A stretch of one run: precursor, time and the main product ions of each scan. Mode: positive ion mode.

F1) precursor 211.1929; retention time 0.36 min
88.1093 100
129.0469 12
169.0928 2
149.0529 1
151.0835 1
127.0665 1
126.0598 1

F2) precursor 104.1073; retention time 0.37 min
104.1041 100
60.0811 37
58.0652 23
59.0729 3
57.8891 1

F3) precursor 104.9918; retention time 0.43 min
64.0182 100
104.9932 89
77.0406 7
51.0269 3
61.0872 3
50.0159 2
59.0710 1
60.0827 1
79.0573 1

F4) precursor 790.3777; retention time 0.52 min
387.1797 100
404.2064 52
790.3774 21
267.1223 9
105.0707 6
121.0652 3
369.1692 2
281.1011 2
147.0651 1

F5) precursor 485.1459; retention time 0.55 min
485.1483 100
425.1226 19
99.0932 11
185.0118 6
263.0611 5
124.9907 5
365.0930 4
245.0494 3
219.0341 2
203.0407 2
221.0520 1
98.0747 1
467.3507 1
112.9995 1
58.0670 1
233.0381 1
98.9745 1
365.1141 1
201.0179 1

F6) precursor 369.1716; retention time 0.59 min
369.1689 100
105.0705 45
88.1138 5
223.1111 4
352.2468 3
309.1746 3
197.1234 3
141.0681 3
119.0462 3
310.1674 2
185.0942 2
69.0351 2
221.0121 2
103.0527 2
327.0746 2
79.0546 2
309.2064 2
184.1705 2
137.0561 2
167.0872 2
352.1934 2
351.2400 2
95.0500 2
142.0800 2
159.0833 2
89.1146 2
249.1155 2
157.0986 2

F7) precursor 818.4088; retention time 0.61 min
415.2110 100
432.2376 53
818.4063 34
387.1793 27
404.2056 16
119.0855 10
281.1383 5
135.0803 3
267.1212 2
397.2032 2
105.0701 1
295.1161 1

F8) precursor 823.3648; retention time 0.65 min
437.1924 100
823.3635 34
409.1610 24

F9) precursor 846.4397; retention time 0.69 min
415.2110 100
432.2366 47
846.4391 32
119.0856 10
281.1385 5
135.0804 2
397.1981 1
295.1185 1

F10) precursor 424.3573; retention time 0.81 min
424.3583 100
239.1486 75
407.1440 72
407.3367 39
105.0712 23
133.0860 14
325.2841 14
89.0620 9
88.1137 7
295.2159 6
208.1636 5
121.0652 4
195.1189 4
389.2716 3
303.9344 3
301.9249 3
177.1118 3
151.0981 3
100.1136 3
287.0869 3
214.0039 3
309.3134 2
149.0214 2
308.2618 2
84.0824 2
407.4097 2
177.1256 2
254.1452 2

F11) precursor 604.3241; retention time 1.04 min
263.1638 100
207.1020 60
177.1273 53
475.2312 40
604.3271 37
531.2921 28
219.1371 8
587.3612 6
121.0631 5
163.0737 5
505.2168 4
100.1126 4
87.0446 3
385.1548 3
161.0886 2
313.1594 2
602.4574 2

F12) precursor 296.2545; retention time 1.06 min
149.0230 100
279.1592 29
296.2554 27
205.0852 13
57.0730 4
121.0279 3
223.0949 3
254.1475 2
166.0099 1

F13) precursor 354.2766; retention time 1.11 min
88.1128 100
354.2744 81
337.2100 6
103.0766 5
337.2735 3
175.1308 2
267.1695 2
252.1670 2
59.0496 2
207.1075 2
83.0853 1
319.2471 1

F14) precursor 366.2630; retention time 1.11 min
88.1136 100
366.2654 24
279.0928 14
201.0427 3
88.0754 1
282.1761 1

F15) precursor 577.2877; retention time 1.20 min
577.2897 100
560.3809 15
59.0633 8
278.2121 4
456.9367 3
352.8612 1
134.0943 1
519.2550 1
448.2711 1
392.8279 1
559.3720 1
515.7360 1
165.0909 1
428.3023 1
360.2046 1
516.9596 1
277.2251 1

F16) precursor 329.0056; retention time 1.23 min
329.0042 100
98.9855 100
252.9972 47
174.9916 47
250.9986 23
176.9896 20
312.1474 9
80.9729 7
102.1290 7
270.1461 5
162.9341 4
88.1125 4
283.1398 4
183.0743 3
242.1462 3
165.0415 2
100.9871 2
157.0988 1
139.0163 1
59.0710 1

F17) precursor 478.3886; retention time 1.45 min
88.1138 100
478.3866 84
102.1294 4
461.2991 4
401.2428 4
418.1506 3
281.0419 2
436.2148 2
88.0771 1

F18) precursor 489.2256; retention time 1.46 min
489.2289 100
105.0705 27
249.1168 11
383.1499 10
119.0506 9
369.1627 5
472.3349 4
293.1023 3
247.0974 2
368.8776 2
102.1325 2
209.1322 2
324.9344 1
133.0872 1
121.0623 1
59.0648 1
392.3432 1

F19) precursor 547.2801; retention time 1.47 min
547.2776 100
530.3751 23
59.0630 13
404.2357 2
292.2369 2
291.2278 2
133.0859 2
403.2245 1
177.1130 1
89.0587 1
247.2081 1
248.2048 1
336.2592 1
485.7539 1
426.7701 1
165.0850 1
134.0906 1
133.0693 1
221.1327 1
336.2758 1
121.0646 1
119.0835 1
57.0746 1
487.0426 1

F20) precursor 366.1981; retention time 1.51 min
279.0932 100
88.1132 44
366.1993 42
201.0457 11
223.1095 6
349.2935 5
331.2526 5
282.1818 5
324.1951 3
283.1686 3
181.0636 3
349.2396 2
265.1506 1
283.1344 1
223.0744 1
195.1215 1
84.0820 1

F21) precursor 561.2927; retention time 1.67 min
561.2944 100
59.0627 12
544.3959 2
423.0761 1
493.3462 1

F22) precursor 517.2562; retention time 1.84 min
517.2585 100
458.2950 75
119.0857 31
328.2953 12
383.1786 10
414.2671 10
457.2899 9
397.1541 8
161.0173 7
104.1097 6
434.2843 6
133.0638 5
397.1936 5
334.2969 4
105.0693 3
119.0510 3
293.0959 3
235.1382 3
105.1143 3
434.2418 2
263.1311 2
131.0036 2
328.2833 2
500.3399 2
482.3700 2

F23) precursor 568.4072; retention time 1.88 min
510.3544 100
568.4075 14
184.0732 13
492.3447 8
104.1081 3

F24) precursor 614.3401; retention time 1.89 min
532.3369 100
614.3376 80
473.2634 39
451.2177 25
554.3196 11
104.1066 4
327.2878 2
516.3704 2
511.2323 2
512.3637 2
429.2346 1
146.9821 1
510.3494 1
530.1807 1
612.3937 1
511.3507 1

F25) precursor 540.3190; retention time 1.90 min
540.3219 100
473.2581 27
532.3316 19
104.1051 11
538.5905 10
533.3396 10
414.2120 7
327.2883 6
327.1926 6
162.9409 4
146.9866 3
133.0807 1

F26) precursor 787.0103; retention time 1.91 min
532.3360 100
473.2613 23
787.0039 23
533.3383 8
474.2703 2
104.1065 2
727.2777 1

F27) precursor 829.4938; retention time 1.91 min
532.3351 100
829.4996 30
473.2586 18
533.3401 12
104.1060 3
548.3065 2
474.2665 1
617.3069 1

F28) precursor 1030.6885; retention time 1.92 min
1030.6816 100
1019.6886 35
510.3527 9
532.3378 6
1020.6989 5
776.0128 1
511.3607 1
492.3377 1
104.1074 1
184.0735 1
938.5554 1
473.2592 1
1027.3799 1
533.3404 1
1027.6370 1
473.2838 1

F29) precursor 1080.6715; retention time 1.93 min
532.3373 100
1080.6683 73
1022.7020 52
1049.6631 41
1041.6771 28
1050.1635 17
473.2613 16
533.3384 12
1041.7196 11
1021.6898 9
1021.7287 9
104.1049 9
613.4612 8
1049.6239 8
1019.7341 5
1020.6285 4
613.4377 4
1050.1134 3
1039.1698 3
1020.1303 3
510.3338 3
1042.6880 3
516.3534 2
1042.7286 2
611.2812 2
1050.6920 2
614.4400 2
1050.6600 2

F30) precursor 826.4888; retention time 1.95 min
826.4891 100
532.3367 98
473.2633 19
795.4929 18
533.3425 9
611.2917 9
104.1078 8
510.3549 4
796.0013 3
511.3645 3
796.4865 3
474.2630 3
795.0113 1
794.9848 1
512.3499 1
534.3260 1
766.3755 1

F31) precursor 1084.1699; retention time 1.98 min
1084.1718 100
1041.6827 93
532.3356 57
1042.6815 18
473.2651 10
533.3393 7
613.4506 3
104.1069 3
960.5739 2
524.3746 1
1053.1919 1
474.2763 1

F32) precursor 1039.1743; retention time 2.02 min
1039.1765 100
532.3401 12
977.2195 6
1007.9345 5
104.1087 5
997.9847 3
977.4363 3
533.3500 2
979.1808 2
533.3261 2
1008.3782 2
998.0337 2
995.1032 2
979.4107 2
977.1878 2
977.3976 2
933.1808 2
997.6257 1
976.4041 1
976.9895 1
977.2453 1
977.2907 1
915.2263 1
916.1146 1
492.3563 1
473.2467 1
791.0958 1
1019.7222 1

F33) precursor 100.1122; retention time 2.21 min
100.1143 100
55.0580 95
83.0875 78
59.0616 3
58.0685 2
53.0420 2
82.0713 2
81.0718 1

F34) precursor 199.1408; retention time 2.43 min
199.1423 100
157.9751 93
157.0960 50
98.9762 36
98.9627 32
116.9492 24
158.0107 19
115.0503 17
180.9779 13
181.1178 12
57.9377 10
113.9835 9
127.9525 8
139.0851 8
138.9671 8
157.9524 7
144.9566 6
74.1001 6
97.0392 4
127.0854 4
157.1348 4
72.0455 4
140.0724 4
84.0824 3
58.0685 3
85.9463 3
140.0031 3
130.9698 3

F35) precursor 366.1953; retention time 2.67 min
279.0934 100
88.1130 42
366.1995 34
201.0469 13
349.2936 9
223.1096 5
282.1747 3
349.2119 2
348.2791 2
283.1791 2
223.0657 2
149.0235 2
306.1610 2
139.0165 2
181.0605 2
324.2028 2
282.2019 2
279.1844 2
138.0274 2
102.1255 1
236.9413 1
283.1466 1
264.1335 1
264.1729 1
84.0847 1

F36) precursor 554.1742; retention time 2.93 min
371.1008 100
355.0692 69
554.1760 29
223.0638 24
281.0507 20
266.9988 18
207.0323 10
537.1473 10
297.0801 6
519.1371 5
341.0186 4
537.4373 3
73.0489 2
445.1205 2
429.0912 2
503.1058 1

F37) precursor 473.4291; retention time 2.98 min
473.4302 100
88.1134 97
413.2682 22
88.0750 2
414.2773 1

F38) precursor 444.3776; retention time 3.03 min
444.3779 100
59.0631 37
427.3047 14
315.1820 9
427.3754 7
185.1173 3
102.1285 3
409.2596 2
88.1132 2
165.0910 2
233.1915 1
121.0657 1
277.2162 1
133.0886 1
361.1967 1
310.2191 1
227.1210 1
100.1131 1
203.1293 1

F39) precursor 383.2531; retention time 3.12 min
383.2546 100
309.2094 37
325.2882 7
323.2250 5
59.0619 4
88.1117 4
322.9879 3
296.1979 3
301.1631 3
366.2625 2
365.2341 2
159.1141 2
300.1607 2
300.1851 2
366.1896 2
325.1965 2
324.1840 2
157.0978 2
308.2632 1
296.1739 1
100.1123 1
339.0005 1
81.0693 1
247.2402 1
169.1011 1
229.1441 1
341.1718 1
323.2486 1

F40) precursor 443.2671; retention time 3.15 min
443.2630 100
309.2091 86
383.2459 13
323.2256 2
408.2532 1

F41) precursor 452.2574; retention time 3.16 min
367.2791 100
452.2556 89
239.1480 31
390.2694 22
107.9663 22
351.3077 14
435.3665 13
316.2267 6
317.1965 5
353.3150 5
133.0881 4
89.0604 3
177.1121 2
435.3109 2
212.1340 2
417.3459 2
137.0195 2
392.2555 2
365.2115 2
435.3324 2
102.1293 2
370.2874 2
267.1374 2
149.0227 2
435.2334 1
88.1126 1
351.2337 1
100.1104 1

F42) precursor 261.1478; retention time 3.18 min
98.9759 100
158.9971 38
140.0008 34
244.1738 33
99.9804 20
160.0371 19
226.1478 18
141.0046 18
141.0419 18
201.0614 17
261.1489 15
203.1504 13
113.0602 10

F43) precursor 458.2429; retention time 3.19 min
458.2437 100
324.1794 42
440.2286 21
205.9970 17
88.1134 12
145.9778 12
327.2922 11
398.2162 10
187.9887 5
398.2311 4
441.3060 4
398.2982 4
327.2744 2
89.1187 2
100.1129 1
57.0752 1
157.9779 1
114.0860 1
113.9503 1

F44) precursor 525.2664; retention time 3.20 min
465.2504 100
391.2130 17
443.2516 6
367.2825 4
405.2363 4
213.0064 4
180.9780 2
447.2477 1

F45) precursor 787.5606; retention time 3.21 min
443.2612 100
787.5613 76
727.5397 27
309.2111 15
653.5019 7
383.2467 7
401.2546 4
635.4863 3
635.5059 2
695.4953 1
475.2919 1

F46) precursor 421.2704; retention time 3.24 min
421.2692 100
169.0264 96
112.9996 22
314.0031 3
338.2196 2
338.9684 2
257.0010 2
404.1535 2
169.1030 2
143.1515 2
95.0867 2
356.0890 2
88.1119 1
334.2100 1
59.0595 1
237.1283 1
151.0310 1

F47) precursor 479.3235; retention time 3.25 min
88.1132 100
479.3254 41
89.1166 26
59.0632 13
89.0801 1

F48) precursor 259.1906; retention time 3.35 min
158.0136 100
98.9766 25
157.9736 23
259.1895 17
157.1285 15
100.0403 9
98.9576 9
89.1108 9
172.1177 6

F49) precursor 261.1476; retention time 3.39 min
98.9762 100
160.0391 37
159.0306 28
99.9783 26
140.0028 23
201.0632 17
200.0553 13
158.9968 13
141.0034 13
159.9988 11
220.0564 10
201.1078 9
201.0007 7
174.1145 7
220.0890 6
159.0380 5
140.0397 5
149.0245 5
114.0658 5
201.0277 4
201.0457 4
150.0666 4
140.9574 4
244.1055 3
107.9684 3
88.1157 3
177.0666 3
102.1270 2

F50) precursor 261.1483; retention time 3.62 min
98.9762 100
201.0597 36
159.0341 33
140.0031 32
99.9791 28
160.0355 26
160.0007 19
158.9965 19
141.0043 17
219.0943 14
201.0214 12
244.1405 11
140.9579 8
200.9884 8
220.0479 6
200.0510 4
200.0630 4
88.1155 4
201.0970 3
202.1275 2
149.0135 2

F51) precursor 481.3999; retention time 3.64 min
481.3954 100
327.2874 68
88.1129 68
89.1160 27
413.2596 16
421.2560 15
169.0252 12
90.1169 9
421.2750 8
463.3199 6
234.1651 3
419.8455 1
394.2799 1
256.9981 1

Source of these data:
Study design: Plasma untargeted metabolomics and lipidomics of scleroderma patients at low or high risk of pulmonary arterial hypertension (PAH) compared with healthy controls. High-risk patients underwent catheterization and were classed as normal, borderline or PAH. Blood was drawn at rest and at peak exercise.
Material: lipid standards
Run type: standard
Method: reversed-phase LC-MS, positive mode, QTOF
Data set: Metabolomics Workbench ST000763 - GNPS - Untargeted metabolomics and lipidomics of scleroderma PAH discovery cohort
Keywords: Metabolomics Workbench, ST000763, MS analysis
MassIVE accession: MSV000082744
